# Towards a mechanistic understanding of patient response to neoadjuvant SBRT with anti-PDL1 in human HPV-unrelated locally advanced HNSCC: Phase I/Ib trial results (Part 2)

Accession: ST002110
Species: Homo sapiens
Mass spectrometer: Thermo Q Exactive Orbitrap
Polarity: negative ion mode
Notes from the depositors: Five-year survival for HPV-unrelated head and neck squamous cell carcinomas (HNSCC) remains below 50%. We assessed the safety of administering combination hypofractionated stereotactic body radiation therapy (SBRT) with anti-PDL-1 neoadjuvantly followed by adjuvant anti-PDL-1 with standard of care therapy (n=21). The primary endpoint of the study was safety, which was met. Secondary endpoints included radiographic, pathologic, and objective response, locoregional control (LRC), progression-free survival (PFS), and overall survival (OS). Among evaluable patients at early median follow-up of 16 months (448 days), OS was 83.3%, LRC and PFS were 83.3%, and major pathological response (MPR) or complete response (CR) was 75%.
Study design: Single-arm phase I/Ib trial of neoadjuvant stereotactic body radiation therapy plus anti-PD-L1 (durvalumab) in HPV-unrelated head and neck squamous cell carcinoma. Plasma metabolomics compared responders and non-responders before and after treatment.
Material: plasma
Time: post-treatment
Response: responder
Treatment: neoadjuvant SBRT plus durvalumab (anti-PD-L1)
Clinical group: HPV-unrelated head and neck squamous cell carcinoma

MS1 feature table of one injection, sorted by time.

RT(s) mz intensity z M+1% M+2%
118 788.545 7.1e3 - - -
119 445.244 1.3e5 - - -
119 165.978 4.2e4 - - -
119 415.234 2.4e4 - - -
119 595.350 2.1e4 - - -
119 286.142 7.3e4 - - -
119 307.195 6.9e4 - - -
119 367.215 2.2e4 - - -
120 270.207 9.9e4 - - -
120 177.091 3.6e4 - - -
120 285.207 1.8e4 - - -
120 237.149 1.5e4 - - -
120 455.266 1.0e4 - - -
120 213.149 1.3e5 1 12 -
120 257.176 8.1e4 1 18 -
120 283.191 6.1e4 - - -
120 407.280 5.8e4 - - -
120 389.274 1.0e4 - - -
120 306.201 9.6e3 - - -
120 766.538 6.2e3 - - -
121 556.318 4.7e4 - - -
121 268.192 2.0e4 - - -
121 506.323 1.7e4 - - -
121 583.337 1.4e4 - - -
121 343.212 1.4e4 - - -
121 377.290 9.3e3 - - -
121 852.575 8.9e3 - - -
121 449.293 6.8e3 - - -
122 167.107 3.5e4 - - -
122 128.011 9.3e3 - - -
122 193.072 9.1e3 - - -
122 391.286 2.0e4 - - -
122 855.595 9.3e3 - - -
123 239.059 1.7e5 - - -
123 856.604 8.7e3 - - -
123 143.107 2.1e5 1 8 -
123 271.191 2.7e4 - - -
124 293.176 9.9e4 - - -
124 792.532 7.8e3 - - -
124 282.207 4.3e4 - - -
124 129.032 2.0e4 - - -
124 251.105 9.1e3 - - -
125 215.165 3.4e4 - - -
125 239.165 2.6e4 - - -
125 193.035 8.0e3 - - -
126 227.165 1.4e5 - - -
126 266.080 1.4e4 - - -
127 519.390 2.4e4 - - -
127 391.316 2.3e4 - - -
127 868.607 1.6e4 - - -
127 366.221 2.3e4 - - -
127 204.088 1.7e4 - - -
127 195.067 1.6e4 - - -
127 169.122 2.0e5 - - -
127 266.116 1.6e4 - - -
127 84.019 1.3e4 - - -
128 459.202 4.2e4 - - -
128 197.082 1.5e4 - - -
128 473.218 6.6e4 - - -
129 140.009 7.4e4 - - -
129 179.020 3.3e4 - - -
129 181.035 3.0e4 - - -
129 164.028 2.6e4 - - -
129 83.995 2.5e4 - - -
129 178.025 2.4e4 - - -
129 150.049 2.0e4 - - -
129 139.025 6.5e4 - - -
129 154.025 2.8e4 - - -
129 116.011 1.8e4 - - -
129 92.013 2.6e4 - - -
129 186.005 2.5e4 - - -
129 203.044 2.3e4 - - -
129 114.007 2.2e4 - - -
129 149.082 1.9e4 - - -
130 311.223 8.6e4 - - -
130 241.180 2.6e4 - - -
131 195.138 5.2e4 - - -
131 150.030 2.2e5 - - -
131 133.998 2.1e5 - - -
131 175.025 2.0e5 - - -
131 146.022 1.9e5 - - -
131 175.061 1.6e5 - - -
131 154.027 1.6e5 - - -
131 114.008 1.5e5 - - -
131 204.052 1.0e5 - - -
131 173.033 9.9e4 - - -
131 216.052 7.2e4 - - -
131 137.022 6.3e4 - - -
131 195.030 5.2e4 - - -
131 106.027 5.0e4 - - -
131 254.079 4.8e4 - - -
131 152.009 3.9e4 - - -
131 227.032 3.8e4 - - -
131 109.027 3.8e4 - - -
131 99.006 3.4e4 - - -
131 228.063 3.2e4 - - -
131 125.009 2.8e4 - - -
131 151.061 2.6e4 - - -
131 151.014 2.5e4 - - -
131 110.035 2.2e5 - - -
131 68.013 2.0e5 - - -
131 151.025 1.8e5 - - -
131 82.040 1.8e5 - - -
131 111.019 1.6e5 - - -
131 177.041 1.4e5 - - -
131 98.034 1.4e5 - - -
131 91.012 1.1e5 - - -
131 104.011 1.1e5 - - -
131 123.006 1.1e5 - - -
131 137.046 1.0e5 - - -
131 202.073 9.9e4 - - -
131 129.019 9.2e4 - - -
131 223.037 8.7e4 - - -
131 99.990 8.7e4 - - -
131 96.019 8.7e4 - - -
131 200.021 7.7e4 - - -
131 125.034 6.7e4 - - -
131 84.008 6.6e4 - - -
131 75.007 6.1e4 - - -
131 146.018 5.5e4 - - -
131 164.033 5.3e4 - - -
131 124.998 5.0e4 - - -
131 212.045 4.9e4 - - -
131 162.017 4.3e4 - - -
131 112.998 4.0e4 - - -
131 140.045 4.0e4 - - -
131 210.065 4.0e4 - - -
131 249.064 3.6e4 - - -
131 164.057 3.4e4 - - -
131 127.014 3.3e4 - - -
131 83.000 3.2e4 - - -
131 174.005 3.1e4 - - -
131 114.018 3.0e4 - - -
131 175.049 2.7e4 - - -
131 164.009 2.7e4 - - -
131 88.005 2.7e4 - - -
131 114.029 2.6e4 - - -
131 221.046 2.3e4 - - -
132 105.019 6.4e4 - - -
132 137.009 3.3e4 - - -
132 112.014 2.7e4 - - -
132 132.030 2.4e5 - - -
132 185.046 2.2e5 - - -
132 123.019 2.1e5 - - -
132 158.010 2.0e5 - - -
132 148.014 1.9e5 - - -
132 212.057 1.8e5 - - -
132 190.036 1.8e5 - - -
132 148.025 1.8e5 - - -
132 185.057 1.8e5 - - -
132 199.036 1.6e5 - - -
132 223.073 1.5e5 - - -
132 161.009 1.5e5 - - -
132 225.052 1.5e5 - - -
132 135.019 1.5e5 - - -
132 187.062 1.4e5 - - -
132 202.036 1.4e5 - - -
132 160.014 1.4e5 - - -
132 162.030 1.3e5 - - -
132 227.068 1.2e5 - - -
132 121.039 1.2e5 - - -
132 236.069 1.2e5 - - -
132 210.041 1.2e5 - - -
132 121.003 1.1e5 - - -
132 164.045 1.1e5 - - -
132 189.041 1.1e5 - - -
132 133.027 1.0e5 - - -
132 146.054 9.4e4 - - -
132 187.025 9.2e4 - - -
132 239.068 8.7e4 - - -
132 214.036 8.6e4 - - -
132 176.057 8.5e4 - - -
132 229.047 8.4e4 - - -
132 238.048 8.3e4 - - -
132 214.073 8.1e4 - - -
132 188.020 7.7e4 - - -
132 248.069 7.5e4 - - -
132 94.040 7.3e4 - - -
132 252.064 7.3e4 - - -
132 187.036 7.3e4 - - -
132 224.057 7.2e4 - - -
132 131.043 7.2e4 - - -
132 222.041 7.0e4 - - -
132 199.062 7.0e4 - - -
132 238.084 6.4e4 - - -
132 185.021 6.2e4 - - -
132 228.052 5.9e4 - - -
132 208.026 5.7e4 - - -
132 203.057 5.5e4 - - -
132 241.084 5.4e4 - - -
132 184.038 5.2e4 - - -
132 226.073 5.2e4 - - -
132 176.045 5.1e4 - - -
132 212.068 5.0e4 - - -
132 243.063 4.8e4 - - -
132 264.064 4.8e4 - - -
132 241.047 4.7e4 - - -
132 198.053 4.7e4 - - -
132 180.040 4.7e4 - - -
132 226.048 4.7e4 - - -
